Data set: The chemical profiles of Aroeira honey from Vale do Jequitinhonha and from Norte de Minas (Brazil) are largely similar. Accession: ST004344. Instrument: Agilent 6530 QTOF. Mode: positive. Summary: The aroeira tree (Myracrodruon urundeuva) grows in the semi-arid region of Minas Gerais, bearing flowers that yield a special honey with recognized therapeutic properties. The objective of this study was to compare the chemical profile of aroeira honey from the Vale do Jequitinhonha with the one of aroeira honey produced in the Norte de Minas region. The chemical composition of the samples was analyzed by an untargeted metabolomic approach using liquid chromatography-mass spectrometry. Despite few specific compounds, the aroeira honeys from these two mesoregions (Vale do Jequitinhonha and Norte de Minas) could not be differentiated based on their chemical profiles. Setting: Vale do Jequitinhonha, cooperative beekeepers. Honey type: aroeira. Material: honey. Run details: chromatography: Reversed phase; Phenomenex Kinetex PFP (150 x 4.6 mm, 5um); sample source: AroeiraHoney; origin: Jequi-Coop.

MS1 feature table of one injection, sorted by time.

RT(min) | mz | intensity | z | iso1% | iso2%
2.49 | 189.055 | 4.0e3 | - | - | -
2.49 | 559.166 | 3.3e3 | - | - | -
2.49 | 183.064 | 2.6e3 | - | - | -
2.49 | 361.081 | 2.2e3 | - | - | -
2.49 | 208.065 | 2.2e3 | - | - | -
2.49 | 565.177 | 2.2e3 | - | - | -
2.49 | 404.127 | 1.8e3 | - | - | -
2.49 | 379.032 | 1.6e3 | - | - | -
2.49 | 105.070 | 1.6e3 | - | - | -
2.49 | 523.141 | 1.6e3 | - | - | -
2.49 | 891.296 | 1.5e3 | - | - | -
2.49 | 387.130 | 1.4e3 | - | - | -
2.49 | 151.074 | 1.3e3 | - | - | -
2.49 | 721.217 | 1.3e3 | - | - | -
2.49 | 685.195 | 1.1e3 | - | - | -
2.49 | 148.053 | 1.1e3 | - | - | -
2.50 | 379.104 | 4.8e3 | 1 | 29 | -
2.50 | 757.241 | 4.4e3 | 1 | 46 | 24
2.50 | 567.194 | 4.3e3 | 1 | 23 | -
2.50 | 180.087 | 4.0e3 | - | - | -
2.50 | 403.123 | 4.0e3 | - | - | -
2.50 | 119.050 | 3.9e3 | - | - | -
2.50 | 729.244 | 3.4e3 | 1 | 39 | -
2.50 | 291.040 | 3.4e3 | - | - | -
2.50 | 101.023 | 3.1e3 | - | - | -
2.50 | 901.283 | 3.0e3 | 1 | 53 | -
2.50 | 179.071 | 2.8e3 | - | - | -
2.50 | 351.108 | 2.7e3 | - | - | -
2.50 | 113.024 | 2.7e3 | - | - | -
2.50 | 405.139 | 2.5e3 | - | - | -
2.50 | 243.087 | 2.5e3 | - | - | -
2.50 | 217.050 | 2.4e3 | - | - | -
2.50 | 369.117 | 2.4e3 | - | - | -
2.50 | 186.077 | 2.3e3 | - | - | -
2.50 | 167.032 | 2.1e3 | - | - | -
2.50 | 131.050 | 2.0e3 | - | - | -
2.50 | 133.062 | 1.9e3 | - | - | -
2.50 | 157.050 | 1.8e3 | - | - | -
2.50 | 333.096 | 1.7e3 | - | - | -
2.50 | 167.070 | 1.6e3 | - | - | -
2.50 | 636.184 | 1.5e3 | - | - | -
2.50 | 919.287 | 1.5e3 | - | - | -
2.50 | 103.055 | 1.2e3 | - | - | -
2.50 | 159.045 | 1.2e3 | - | - | -
2.50 | 290.157 | 1.2e3 | - | - | -
2.50 | 309.182 | 1.2e3 | - | - | -
2.50 | 506.198 | 1.1e3 | - | - | -
2.50 | 205.052 | 4.7e3 | - | - | -
2.50 | 144.066 | 4.5e3 | - | - | -
2.50 | 282.118 | 4.2e3 | - | - | -
2.50 | 125.023 | 4.1e3 | - | - | -
2.50 | 121.029 | 2.7e3 | - | - | -
2.50 | 243.085 | 2.6e3 | - | - | -
2.50 | 125.062 | 2.5e3 | - | - | -
2.50 | 175.041 | 2.0e3 | - | - | -
2.50 | 613.199 | 2.0e3 | - | - | -
2.50 | 1063.334 | 1.5e3 | - | - | -
2.50 | 345.104 | 1.4e3 | - | - | -
2.50 | 197.043 | 1.2e3 | - | - | -
2.51 | 421.134 | 1.7e3 | - | - | -
2.52 | 471.184 | 3.7e3 | - | - | -
2.52 | 141.055 | 2.7e3 | - | - | -
2.52 | 797.233 | 1.8e3 | - | - | -
2.53 | 666.246 | 3.9e3 | 1 | 31 | -
2.53 | 296.134 | 3.3e3 | - | - | -
2.53 | 276.107 | 3.1e3 | - | - | -
2.53 | 653.190 | 1.9e3 | - | - | -
2.53 | 103.039 | 1.7e3 | - | - | -
2.53 | 280.136 | 1.6e3 | - | - | -
2.53 | 266.158 | 1.6e3 | - | - | -
2.53 | 143.033 | 1.5e3 | - | - | -
2.53 | 828.298 | 1.3e3 | - | - | -
2.53 | 1481.461 | 1.3e3 | - | - | -
2.53 | 163.113 | 1.2e3 | - | - | -
2.54 | 687.178 | 4.7e3 | 1 | 27 | -
2.54 | 1157.362 | 3.6e3 | 1 | 45 | -
2.54 | 1319.413 | 2.2e3 | 1 | 60 | 49
2.54 | 252.144 | 1.3e3 | - | - | -
2.54 | 815.242 | 1.1e3 | - | - | -
2.55 | 144.102 | 3.4e3 | - | - | -
2.55 | 264.144 | 3.0e3 | - | - | -
2.55 | 102.082 | 2.3e3 | - | - | -
2.55 | 250.127 | 1.7e3 | - | - | -
2.55 | 147.116 | 1.5e3 | - | - | -
2.55 | 100.076 | 1.4e3 | - | - | -
2.55 | 1253.888 | 1.1e3 | - | - | -
2.56 | 1013.317 | 3.7e3 | - | - | -
2.56 | 187.074 | 1.8e3 | - | - | -
2.56 | 202.070 | 1.7e3 | - | - | -
2.56 | 228.087 | 1.5e3 | - | - | -
2.56 | 526.137 | 1.4e3 | - | - | -
2.56 | 351.062 | 1.2e3 | - | - | -
2.56 | 686.203 | 3.3e3 | 2 | 62 | -
2.56 | 522.205 | 2.6e3 | - | - | -
2.56 | 364.094 | 2.3e3 | - | - | -
2.56 | 597.184 | 2.2e3 | - | - | -
2.56 | 1010.306 | 2.2e3 | 1 | 67 | -
2.56 | 304.104 | 1.7e3 | - | - | -
2.56 | 1027.303 | 1.6e3 | - | - | -
2.56 | 442.105 | 1.5e3 | - | - | -
2.56 | 1175.371 | 1.5e3 | - | - | -
2.56 | 444.627 | 1.4e3 | - | - | -
2.56 | 428.178 | 1.3e3 | - | - | -
2.56 | 1010.811 | 1.3e3 | 2 | 113 | -
2.57 | 204.087 | 5.0e3 | - | - | -
2.57 | 374.166 | 3.8e3 | - | - | -
2.57 | 185.042 | 3.3e3 | - | - | -
2.57 | 259.042 | 2.6e3 | - | - | -
2.57 | 622.170 | 2.6e3 | 2 | 66 | -
2.57 | 1019.813 | 2.5e3 | - | - | -
2.57 | 166.054 | 2.4e3 | - | - | -
2.57 | 349.127 | 2.3e3 | - | - | -
2.57 | 853.254 | 2.1e3 | - | - | -
2.57 | 242.102 | 2.1e3 | - | - | -
2.57 | 848.254 | 2.1e3 | 2 | 84 | -
2.57 | 947.283 | 2.1e3 | 2 | 64 | -
2.57 | 929.281 | 1.9e3 | 2 | 82 | -
2.57 | 871.252 | 1.7e3 | - | - | -
2.57 | 444.166 | 1.7e3 | - | - | -
2.57 | 382.137 | 1.6e3 | - | - | -
2.57 | 1091.333 | 1.4e3 | 2 | 89 | -
2.57 | 289.054 | 1.4e3 | - | - | -
2.57 | 453.097 | 1.4e3 | - | - | -
2.57 | 558.088 | 1.4e3 | - | - | -
2.57 | 856.240 | 1.3e3 | - | - | -
2.57 | 678.211 | 1.3e3 | - | - | -
2.57 | 1015.305 | 1.2e3 | - | - | -
2.57 | 133.049 | 1.1e3 | - | - | -
2.58 | 397.043 | 3.8e3 | - | - | -
2.58 | 739.160 | 3.1e3 | 1 | 32 | -
2.58 | 767.229 | 2.9e3 | 2 | 64 | -
2.58 | 217.068 | 2.9e3 | - | - | -
2.58 | 286.093 | 2.9e3 | - | - | -
2.58 | 298.116 | 2.8e3 | - | - | -
2.58 | 155.025 | 2.5e3 | - | - | -
2.58 | 613.164 | 2.3e3 | 2 | 53 | -
2.58 | 434.120 | 2.1e3 | - | - | -
2.58 | 191.541 | 2.0e3 | - | - | -
2.58 | 290.161 | 2.0e3 | - | - | -
2.58 | 279.159 | 1.6e3 | - | - | -
2.58 | 371.087 | 1.6e3 | - | - | -
2.58 | 143.021 | 1.6e3 | - | - | -
2.58 | 420.162 | 1.5e3 | - | - | -
2.58 | 295.013 | 1.3e3 | - | - | -
2.58 | 234.991 | 1.3e3 | - | - | -
2.58 | 867.245 | 1.3e3 | - | - | -
2.58 | 1262.891 | 1.2e3 | - | - | -
2.58 | 775.216 | 1.2e3 | - | - | -
2.58 | 202.107 | 1.1e3 | - | - | -
2.58 | 124.039 | 1.1e3 | - | - | -
2.59 | 416.167 | 5.0e3 | - | - | -
2.59 | 129.067 | 4.8e3 | - | - | -
2.59 | 938.286 | 4.1e3 | 2 | 86 | -
2.59 | 114.092 | 3.7e3 | - | - | -
2.59 | 280.100 | 3.5e3 | - | - | -
2.59 | 110.071 | 3.1e3 | - | - | -
2.59 | 849.264 | 2.7e3 | 2 | 51 | -
2.59 | 532.638 | 2.7e3 | - | - | -
2.59 | 301.141 | 2.4e3 | - | - | -
2.59 | 1100.338 | 2.0e3 | 2 | 78 | -
2.59 | 1014.319 | 1.8e3 | - | - | -
2.59 | 694.187 | 1.5e3 | - | - | -
2.59 | 1181.363 | 1.4e3 | 2 | 82 | -
2.59 | 288.112 | 1.4e3 | - | - | -
2.59 | 445.122 | 1.4e3 | - | - | -
2.59 | 380.154 | 1.1e3 | - | - | -
2.59 | 1018.296 | 1.1e3 | - | - | -
2.60 | 703.195 | 4.9e3 | 2 | 60 | -
2.60 | 356.147 | 4.0e3 | 1 | 29 | 25
2.60 | 865.248 | 3.6e3 | 2 | 88 | -
2.60 | 687.218 | 3.0e3 | 2 | 76 | -
2.60 | 1019.312 | 2.9e3 | - | - | -
2.60 | 516.663 | 2.9e3 | 2 | 81 | -
2.60 | 946.274 | 2.5e3 | - | - | -
2.60 | 692.196 | 1.6e3 | - | - | -
2.60 | 184.072 | 1.5e3 | - | - | -
2.60 | 291.068 | 1.5e3 | - | - | -
2.60 | 1271.393 | 1.5e3 | 2 | 102 | -
2.60 | 849.769 | 1.4e3 | 2 | 105 | -
2.60 | 946.774 | 1.3e3 | - | - | -
2.60 | 930.796 | 1.2e3 | - | - | -
2.60 | 1027.803 | 1.1e3 | - | - | -
2.60 | 1198.354 | 1.1e3 | - | - | -
2.61 | 691.206 | 5.0e3 | - | - | -
2.61 | 1117.333 | 2.7e3 | 2 | 75 | -
2.61 | 1190.371 | 2.3e3 | 2 | 75 | -
2.61 | 376.161 | 1.6e3 | - | - | -
2.61 | 326.138 | 1.4e3 | - | - | -
2.61 | 396.037 | 1.1e3 | - | - | -
2.61 | 1109.344 | 4.9e3 | 2 | 77 | -
2.61 | 483.189 | 2.1e3 | - | - | -
2.61 | 783.721 | 1.4e3 | - | - | -
2.61 | 1361.428 | 1.2e3 | - | - | -
2.62 | 1288.389 | 2.4e3 | 2 | 94 | -
2.62 | 270.097 | 2.0e3 | - | - | -
2.62 | 1532.981 | 1.1e3 | 2 | 100 | -
2.63 | 370.156 | 2.6e3 | - | - | -
2.63 | 1532.483 | 1.3e3 | 1 | 83 | -
2.63 | 729.160 | 1.2e3 | - | - | -
2.64 | 285.054 | 3.0e3 | - | - | -
